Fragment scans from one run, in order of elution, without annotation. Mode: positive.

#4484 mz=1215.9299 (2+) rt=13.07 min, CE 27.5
strong (>30%): 650.5867 627.5351 774.5797 810.5999 751.5269 833.6552
medium (5-30%): 811.6043 651.5925 605.5532 775.5873 628.5351 752.5339 834.6628
weak (<5%): 198.0891 606.5587 774.7228 1030.8204 810.4578 751.6639 375.8780 660.3735 467.2607

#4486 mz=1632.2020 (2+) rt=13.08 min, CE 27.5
strong (>30%): 810.6009 627.5339 751.5267 811.6044
medium (5-30%): 752.5302 628.5368 605.5578 1599.2173 812.6079 606.5571 1598.2059
weak (<5%): 2671.4934 713.8972 438.2188 1082.4368 467.2528 310.1783 386.7654 231.7153 233.5299

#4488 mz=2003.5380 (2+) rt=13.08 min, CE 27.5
strong (>30%): 810.6002 627.5343 751.5286 811.6055 650.5897 774.5826
medium (5-30%): 833.6470 752.5300 605.5540 628.5391 651.5966 834.6567 775.5854
weak (<5%): 812.6114 1599.2343 709.4022 878.7679 827.1129 713.6888 1594.1041 377.2198 415.8148

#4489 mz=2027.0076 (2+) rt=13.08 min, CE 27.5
strong (>30%): 810.6011 751.5261 627.5353 811.6046
medium (5-30%): 605.5526 628.5402 752.5303 1598.2014 1599.1899 812.6115 606.5555
weak (<5%): 650.5932 802.6340 1885.6769 774.5821 1295.8225 649.1379

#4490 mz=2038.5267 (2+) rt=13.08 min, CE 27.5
strong (>30%): 810.5997 627.5323 751.5261 811.6041 650.5888
medium (5-30%): 774.5861 833.6451 628.5409 752.5342 605.5595 651.5939 775.5884 629.5404 1598.2217 834.6569 850.1088 896.0154 820.5668 480.1782
weak (<5%): 309.4726 283.7659 321.4579

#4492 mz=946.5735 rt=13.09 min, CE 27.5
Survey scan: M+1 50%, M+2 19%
strong (>30%): 146.9823 627.5349 810.5956 751.5252
medium (5-30%): 91.9503 86.0967 605.5531 627.4412 411.7040 586.8797
weak (<5%): 734.5704 119.9155 100.0439 107.8533

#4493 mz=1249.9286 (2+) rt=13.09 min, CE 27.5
strong (>30%): 810.6006 650.5872 627.5355 774.5786 751.5270 833.6516 811.6166
medium (5-30%): 651.5920 775.5857 605.5536 752.5361 628.5378 834.6560 887.2186 1088.1227 606.5583 621.5937 1398.3992 603.0434 485.2733 235.6775
weak (<5%): 198.0884

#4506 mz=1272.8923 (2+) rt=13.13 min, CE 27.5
strong (>30%): 810.6006 627.5333 751.5262 811.6038
medium (5-30%): 628.5428 605.5548 752.5315 650.5881 2414.4084 1859.0078 606.5562 1345.9119
weak (<5%): 849.3006 708.7241 582.9327 199.7085 275.2976 250.0097 221.7110 198.0883

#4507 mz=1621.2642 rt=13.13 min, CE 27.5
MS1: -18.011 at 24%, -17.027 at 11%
strong (>30%): 650.5868 774.5778 651.5943 627.5359 146.9823 775.5851
medium (5-30%): 810.6012 751.5270 834.6561 628.5400 833.6552 811.6109 752.5273 605.5511 184.0734 606.5596 198.0890
weak (<5%): 991.7461 968.8613 1311.6472 1286.8617 1012.6884

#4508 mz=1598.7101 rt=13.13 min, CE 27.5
strong (>30%): 627.5342 146.9823 751.5270 810.6009 605.5523
medium (5-30%): 628.5375 811.6050 184.0739 198.0896 752.5294
weak (<5%): 467.2574 606.5559 469.2722 751.3871 188.0082 751.6680 265.2538 526.3298 267.2690 605.6537 1264.1981

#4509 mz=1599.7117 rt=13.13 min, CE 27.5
strong (>30%): 627.5345 146.9823 184.0739 628.5378 810.6013 752.5308 811.6042 751.5273 605.5520
medium (5-30%): 606.5563 198.0898 467.2563 812.6090
weak (<5%): 629.5427 753.5312 147.9853 124.9999 607.5623 469.2704 188.0086 627.6408 267.2690

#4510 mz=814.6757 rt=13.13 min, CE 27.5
strong (>30%): 184.0740
weak (<5%): 86.0966 185.0776 186.0787 125.0003

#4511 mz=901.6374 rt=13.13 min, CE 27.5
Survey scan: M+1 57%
strong (>30%): 650.5881 774.5797
medium (5-30%): 86.0966 833.6452 91.9528 146.9822
weak (<5%): 409.4708 223.0057 168.0284 255.9562

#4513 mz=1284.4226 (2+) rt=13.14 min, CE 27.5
strong (>30%): 810.5996 650.5845 627.5334 774.5773 751.5256 833.6560 811.6068
medium (5-30%): 752.5361 651.5923 960.5128 998.3240 358.1255 451.6442

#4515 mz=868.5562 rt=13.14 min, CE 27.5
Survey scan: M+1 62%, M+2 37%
strong (>30%): 146.9822 627.5359 91.9545 751.5303 91.9480 810.5964 86.0967 605.5497
medium (5-30%): 184.0740 282.9507 656.8140 666.5491 718.6676 582.7738 61.8876 104.9093

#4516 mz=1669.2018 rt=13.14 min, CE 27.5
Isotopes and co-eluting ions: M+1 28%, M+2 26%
strong (>30%): 628.5460 811.5999 146.9818 751.5310 627.5355 810.5961 629.5415 752.5370 1295.1240 812.6120 829.9611 1393.7523 260.3881
medium (5-30%): 227.9502 158.2594

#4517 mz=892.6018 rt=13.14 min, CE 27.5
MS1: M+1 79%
strong (>30%): 146.9823 627.5338 91.9536 751.5248 86.0968
medium (5-30%): 810.5927 605.5500 91.9473 646.3024 369.1186 184.0747 182.9427 651.5811 102.9613

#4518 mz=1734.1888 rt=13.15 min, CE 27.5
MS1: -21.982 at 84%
strong (>30%): 627.5355 751.5282 810.6091 146.9821 811.6101 605.5544
medium (5-30%): 752.5314 1500.2336 628.5445 399.2616 385.5477 254.6534 245.5220 173.5993 121.0403

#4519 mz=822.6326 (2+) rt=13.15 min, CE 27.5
strong (>30%): 184.0739
medium (5-30%): 639.5402
weak (<5%): 763.5330 146.9818 822.6328 617.5569 125.0000 575.2354 184.0981 942.7138 560.9235 322.2255 282.6849 293.3744 283.0637 269.4577 169.0238

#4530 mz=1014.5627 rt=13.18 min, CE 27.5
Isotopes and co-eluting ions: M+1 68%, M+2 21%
strong (>30%): 146.9820 627.5341 810.6004 751.5269 86.0969 91.9499 605.5510
medium (5-30%): 998.8384 449.8350 779.8254 311.0367 440.8017 419.8339 89.0410 181.0145 106.0448

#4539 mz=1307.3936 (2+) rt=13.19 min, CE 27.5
strong (>30%): 810.5957 811.6116 627.5424 751.5326 628.5428
medium (5-30%): 786.4690 752.5323 2180.2390 1183.0288 836.6487 710.1584 267.8589 470.3235 385.4349 224.0815 191.6642 229.9361 229.8636

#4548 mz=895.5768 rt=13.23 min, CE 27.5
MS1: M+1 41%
strong (>30%): 146.9822 627.5316 751.5258 86.0967 91.9517
medium (5-30%): 605.5518 810.5902 749.3415 699.2781 671.7009 635.4436

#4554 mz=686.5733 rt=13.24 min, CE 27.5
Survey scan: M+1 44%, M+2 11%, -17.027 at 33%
strong (>30%): 91.9512 339.2891
medium (5-30%): 458.4672 191.9557 69.9673 69.9884 86.0575 56.9568 52.9583

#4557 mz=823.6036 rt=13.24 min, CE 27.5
strong (>30%): 184.0740
medium (5-30%): 185.0775 86.0968
weak (<5%): 91.9516 146.9820 125.0003 162.9567 104.1071 640.5319 60.0811

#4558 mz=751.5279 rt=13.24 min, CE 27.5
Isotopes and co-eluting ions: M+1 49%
strong (>30%): 146.9823 91.9494 627.5323
medium (5-30%): 605.5499 282.9785 189.7734 77.9384 191.2294

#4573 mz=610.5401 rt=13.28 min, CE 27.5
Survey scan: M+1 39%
strong (>30%): 610.5421
weak (<5%): 91.9517 346.3344 61.0719 61.0514 50.0608

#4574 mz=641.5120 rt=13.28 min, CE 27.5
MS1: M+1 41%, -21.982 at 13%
strong (>30%): 641.5124
medium (5-30%): 91.9533 457.4982 57.8918

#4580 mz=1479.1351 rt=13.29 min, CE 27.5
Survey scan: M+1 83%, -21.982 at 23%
strong (>30%): 146.9824 627.5312 605.5500 1410.2592 751.5295
medium (5-30%): 110.9659 118.8952 360.0509 128.9261

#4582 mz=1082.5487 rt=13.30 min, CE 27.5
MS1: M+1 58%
strong (>30%): 91.9521 146.9825 627.5297 751.5183 810.5962 86.0967
medium (5-30%): 627.6263 188.1967 557.3121 152.1118 85.0114

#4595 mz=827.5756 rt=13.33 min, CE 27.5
strong (>30%): 184.0739
medium (5-30%): 185.0775 162.9561 86.0966
weak (<5%): 91.9542 91.9483 338.1731 82.9981 65.9344 60.9748 60.9563

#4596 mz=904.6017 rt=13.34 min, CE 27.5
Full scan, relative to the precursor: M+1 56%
strong (>30%): 146.9823 653.5497 777.5435 86.0968
medium (5-30%): 836.6113 631.5685 91.9508
weak (<5%): 493.2690 95.0857 689.2994 847.1458 178.0914 345.6647 370.3519 188.1958

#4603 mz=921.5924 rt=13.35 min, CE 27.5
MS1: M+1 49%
strong (>30%): 146.9824 91.9491 653.5441 86.0966
medium (5-30%): 132.8699 777.5330 177.0277 395.8918 255.8050 87.9701

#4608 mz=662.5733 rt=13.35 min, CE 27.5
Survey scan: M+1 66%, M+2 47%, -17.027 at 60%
strong (>30%): 91.9507 342.0602 416.4685 385.4389
medium (5-30%): 90.8972

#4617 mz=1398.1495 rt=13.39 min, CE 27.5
strong (>30%): 146.9822 627.5352 810.5984 751.5264 605.5526
medium (5-30%): 628.5321 750.9143 627.4443
weak (<5%): 806.8052 309.8792

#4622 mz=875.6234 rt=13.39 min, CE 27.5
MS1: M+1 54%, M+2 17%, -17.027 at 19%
strong (>30%): 624.5720 748.5634
medium (5-30%): 86.0966 91.9507 146.9825 807.6339 184.0733 637.6136 286.7958 291.8390 518.2336 540.1554 323.3323 207.9462 81.0811

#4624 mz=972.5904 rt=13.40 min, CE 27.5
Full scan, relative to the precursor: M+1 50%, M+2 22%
strong (>30%): 653.5497 146.9822 91.9502 86.0968 777.5394 836.6171
medium (5-30%): 108.0801

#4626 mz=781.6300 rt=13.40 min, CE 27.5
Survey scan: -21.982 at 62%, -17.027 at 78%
strong (>30%): 184.0740
medium (5-30%): 91.9530 185.0777 146.9824 86.0967 598.5613
weak (<5%): 615.8642 91.9478 173.2174 90.0868 64.0079

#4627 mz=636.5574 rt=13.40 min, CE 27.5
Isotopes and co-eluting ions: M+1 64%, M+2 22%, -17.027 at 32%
strong (>30%): 91.9504
medium (5-30%): 151.1665 374.3486 437.9719 197.1057 394.8921 258.3228 325.0524 60.0353

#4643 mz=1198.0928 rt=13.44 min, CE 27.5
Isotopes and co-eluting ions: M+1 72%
strong (>30%): 610.5420
weak (<5%): 609.5355 91.9534 611.5387 232.7514 535.3207 103.0123 610.6279 203.8609

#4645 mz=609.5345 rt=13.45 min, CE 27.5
strong (>30%): 609.5367
medium (5-30%): 91.9530
weak (<5%): 257.0287

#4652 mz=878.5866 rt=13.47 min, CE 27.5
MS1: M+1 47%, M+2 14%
strong (>30%): 146.9823 627.5344 86.0967 751.5253 605.5544
medium (5-30%): 810.6029 91.9537
weak (<5%): 467.2555 212.9715 234.0413 95.0856 581.1119 464.4175 106.1129 223.9406 81.0707 107.9747

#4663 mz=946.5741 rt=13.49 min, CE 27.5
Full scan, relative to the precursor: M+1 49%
strong (>30%): 146.9823 627.5311 810.5964 751.5220 86.0967
medium (5-30%): 605.5517 91.9485 91.9544 779.5250 686.4648 583.9113 224.0760 224.9939 457.1027 69.0558 256.8821 142.1205 137.9263

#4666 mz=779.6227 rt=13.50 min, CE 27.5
strong (>30%): 779.6188 91.9503
medium (5-30%): 387.2901 388.2949 184.0742 461.1225 67.0544

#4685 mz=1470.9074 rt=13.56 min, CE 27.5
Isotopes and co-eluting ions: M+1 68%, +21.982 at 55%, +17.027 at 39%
strong (>30%): 204.0873 264.2696 186.0766
medium (5-30%): 516.5432 599.0012 267.8375 709.8859 776.9089 181.1020 250.1444 138.0560 246.0906 646.6082 745.6672

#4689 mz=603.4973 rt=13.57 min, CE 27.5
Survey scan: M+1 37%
strong (>30%): 91.9519 603.4945 138.0207 231.0054 293.0605
medium (5-30%): 61.0163 72.0492

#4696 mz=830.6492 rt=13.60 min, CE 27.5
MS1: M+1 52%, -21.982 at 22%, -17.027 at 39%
strong (>30%): 830.6511
weak (<5%): 91.9541 184.0740 91.9480 784.5846 793.2972 207.8772 380.3672 464.1791 330.6831 233.9000 650.5830 209.2187 131.1442 82.0657

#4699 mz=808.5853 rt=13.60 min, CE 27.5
strong (>30%): 184.0740 146.9823 625.5843 86.0968 264.2695
medium (5-30%): 91.9508 262.2541 749.5591 603.5284 708.8448
weak (<5%): 125.9004 388.6693

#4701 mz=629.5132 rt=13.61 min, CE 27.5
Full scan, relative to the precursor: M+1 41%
strong (>30%): 629.5118 264.2691 265.2735 263.2572 91.9534 262.2543
medium (5-30%): 282.2805 252.2690 181.0144 86.0826 55.0183

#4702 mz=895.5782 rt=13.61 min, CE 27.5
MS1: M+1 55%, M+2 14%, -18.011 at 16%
strong (>30%): 146.9827 91.9515 627.5270
medium (5-30%): 810.6028 654.5551 86.0968 752.4899 290.9524 105.1188 605.5492 277.2104 692.9936 187.1183 215.2346 137.9665

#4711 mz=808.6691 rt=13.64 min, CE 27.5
strong (>30%): 184.0741 146.9822 86.0968 625.5720 264.2699
medium (5-30%): 262.2534 91.9537 749.5659 603.5360 735.0995 404.2222 705.4932 424.4762 494.1226 107.9728 302.8654 70.0093
weak (<5%): 63.9227 63.9019

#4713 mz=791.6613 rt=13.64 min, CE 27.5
strong (>30%): 184.0740 185.0776
medium (5-30%): 186.0780 264.2694 265.2738 262.2531 91.9527 263.2574 86.0968
weak (<5%): 187.0828 554.5225 626.5572 425.8137 157.8991 99.0023

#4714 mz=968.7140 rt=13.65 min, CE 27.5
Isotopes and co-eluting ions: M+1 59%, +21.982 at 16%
strong (>30%): 91.9520 219.1759 367.2787 300.2636 223.7496 147.9262

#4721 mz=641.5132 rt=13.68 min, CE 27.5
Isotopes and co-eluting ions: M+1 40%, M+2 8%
strong (>30%): 641.5143 91.9511 57.0705 71.0859
medium (5-30%): 577.7029 531.2737 85.1016 414.2063

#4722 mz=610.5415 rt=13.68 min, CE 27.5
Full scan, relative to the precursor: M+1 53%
strong (>30%): 91.9528 610.5386 262.2533 264.2693 91.9481 219.0905

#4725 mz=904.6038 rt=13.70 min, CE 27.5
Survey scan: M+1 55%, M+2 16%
strong (>30%): 146.9822 653.5499 777.5435 836.6151 86.0967
medium (5-30%): 631.5651 653.4476
weak (<5%): 91.9538 653.6603 465.2388 325.0280 473.8095 128.0238 871.7133

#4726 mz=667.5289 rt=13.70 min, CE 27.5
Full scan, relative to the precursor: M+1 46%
strong (>30%): 667.5269 91.9503
medium (5-30%): 406.0325 126.1631 245.8072

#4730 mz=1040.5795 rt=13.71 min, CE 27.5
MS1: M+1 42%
strong (>30%): 91.9521 653.5458 146.9820 836.6112 777.5459
medium (5-30%): 86.0970 769.7279 176.9811 394.1352 980.9066 472.4417 83.1020

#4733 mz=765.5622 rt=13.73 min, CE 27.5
strong (>30%): 91.9500 235.0914 203.1189 709.4959 236.0988 702.6694
medium (5-30%): 67.0728 59.9412 65.0609

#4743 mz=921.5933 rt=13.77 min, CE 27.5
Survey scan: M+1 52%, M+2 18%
strong (>30%): 146.9823 653.5446 670.6108 91.9513 86.0970 709.2981 334.3608
medium (5-30%): 176.9573 103.8560 309.3672 94.1000

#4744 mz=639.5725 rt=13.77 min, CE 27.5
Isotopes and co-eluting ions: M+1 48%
strong (>30%): 91.9523 57.0703 71.0857 85.1016 69.0339 57.0340 557.6486
medium (5-30%): 163.9911 109.1017 197.8213 150.9150 67.9565

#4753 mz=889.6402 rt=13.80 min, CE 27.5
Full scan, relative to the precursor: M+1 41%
strong (>30%): 638.5872 762.5790
medium (5-30%): 86.0967 146.9824 91.9491 821.6500 563.1647

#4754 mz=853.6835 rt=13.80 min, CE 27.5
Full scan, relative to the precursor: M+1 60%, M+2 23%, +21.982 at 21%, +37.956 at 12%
strong (>30%): 184.0740 670.6135
medium (5-30%): 146.9822 86.0968 794.5983 91.9490 185.0777 675.7505 151.1896 457.4805 170.1429 94.0226 59.9452

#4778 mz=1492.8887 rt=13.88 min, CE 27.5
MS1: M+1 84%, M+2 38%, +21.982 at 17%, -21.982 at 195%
strong (>30%): 1185.8003
medium (5-30%): 982.7200
weak (<5%): 1448.9152 1186.0579

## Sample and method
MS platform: Thermo Q Exactive Orbitrap
Run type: pooled QC
This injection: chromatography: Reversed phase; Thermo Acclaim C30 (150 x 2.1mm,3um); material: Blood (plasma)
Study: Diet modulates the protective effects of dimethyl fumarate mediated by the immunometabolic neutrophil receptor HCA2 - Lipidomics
